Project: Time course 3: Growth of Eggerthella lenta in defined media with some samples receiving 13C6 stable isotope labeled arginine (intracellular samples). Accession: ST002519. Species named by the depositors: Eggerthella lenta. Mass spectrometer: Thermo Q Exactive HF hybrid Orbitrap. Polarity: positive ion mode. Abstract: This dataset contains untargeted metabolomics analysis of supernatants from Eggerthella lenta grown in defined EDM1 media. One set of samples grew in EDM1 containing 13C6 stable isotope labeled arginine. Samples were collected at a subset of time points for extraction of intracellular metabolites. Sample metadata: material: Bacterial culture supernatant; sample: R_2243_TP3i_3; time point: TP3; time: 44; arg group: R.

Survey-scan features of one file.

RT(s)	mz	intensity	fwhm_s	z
482	215.105	9.8e4	4	-
482	214.127	6.5e4	5	-
482	198.196	6.1e4	4	-
482	171.101	3.9e4	8	-
483	214.147	3.4e5	22	-
483	105.045	1.8e5	42	-
483	124.087	1.3e5	32	-
483	125.071	9.7e4	63	-
483	195.123	6.0e4	11	-
483	215.078	5.6e4	10	-
483	214.211	4.9e4	21	-
483	103.956	4.7e4	17	-
483	147.022	4.5e4	6	-
483	138.996	4.3e4	22	-
483	215.081	8.3e4	7	-
483	140.996	7.5e4	53	-
483	127.073	4.4e4	9	-
484	198.177	2.4e5	16	-
484	147.077	7.2e4	5	-
485	231.103	1.0e5	48	-
485	214.205	5.2e4	10	-
485	210.197	5.1e4	26	-
486	214.112	2.0e5	17	-
486	132.105	6.0e4	3	-
486	214.130	5.1e4	6	-
486	200.074	4.8e4	8	-
487	60.045	3.1e5	5	-
487	214.972	1.5e5	12	-
487	197.168	8.6e4	25	-
487	242.104	6.4e4	8	-
487	127.087	6.2e4	17	-
487	259.176	7.5e4	6	-
487	196.221	6.4e4	22	-
488	220.171	4.3e4	24	-
488	132.066	3.9e4	25	-
490	241.101	4.4e5	8	-
490	129.066	1.5e5	4	-
490	129.102	1.4e5	7	-
490	214.123	1.1e5	14	-
490	214.060	1.1e5	9	-
490	199.131	5.8e4	3	-
490	214.040	5.4e4	15	-
491	164.030	4.1e5	9	1
491	198.177	2.2e5	2	-
491	189.124	2.0e5	2	-
491	181.139	2.0e5	7	-
491	146.027	2.0e5	5	-
491	315.025	1.6e5	7	-
491	199.070	1.4e5	7	-
491	163.054	1.3e5	4	-
491	288.102	1.2e5	2	-
491	177.087	1.1e5	7	-
491	456.066	1.0e5	4	-
491	158.021	8.1e4	7	-
491	98.097	5.9e4	33	-
491	607.061	5.8e4	4	-
491	293.944	5.1e4	9	-
491	157.134	4.7e4	62	-
492	84.045	4.9e5	4	-
492	304.036	3.9e5	3	-
492	412.102	3.5e5	4	1
492	411.094	3.3e5	3	-
492	70.065	3.2e5	10	-
492	293.043	2.7e5	4	-
492	197.090	2.6e5	3	-
492	434.084	2.6e5	5	1
492	95.049	2.3e5	16	-
492	433.076	2.0e5	3	-
492	249.017	2.0e5	4	-
492	112.087	1.9e5	4	-
492	228.197	1.9e5	25	-
492	333.149	1.2e5	4	-
492	204.991	1.2e5	5	-
492	138.114	9.9e4	5	-
492	182.082	9.5e4	6	-
492	119.086	9.2e4	13	-
492	292.036	8.2e4	4	-
492	416.098	7.3e4	4	-
492	156.077	6.2e4	4	-
492	103.052	5.7e4	4	-
492	217.119	5.5e4	4	-
492	391.020	5.3e4	5	-
492	198.124	5.1e4	24	-
492	307.125	4.8e4	2	-
492	438.080	4.6e4	4	-
492	182.165	4.3e4	15	-
492	90.055	4.1e5	6	-
492	97.076	5.7e4	6	-
492	203.983	4.0e4	4	-
493	60.045	3.5e5	6	-
493	214.109	2.9e5	5	-
493	88.076	2.0e5	12	-
493	95.060	4.8e4	8	-
493	585.080	4.4e4	4	-
493	173.092	5.9e4	3	-
494	184.072	7.5e4	4	-
494	196.184	6.6e4	3	-
495	196.222	5.5e4	4	-
496	214.150	2.5e5	4	-
496	88.076	2.0e5	4	-
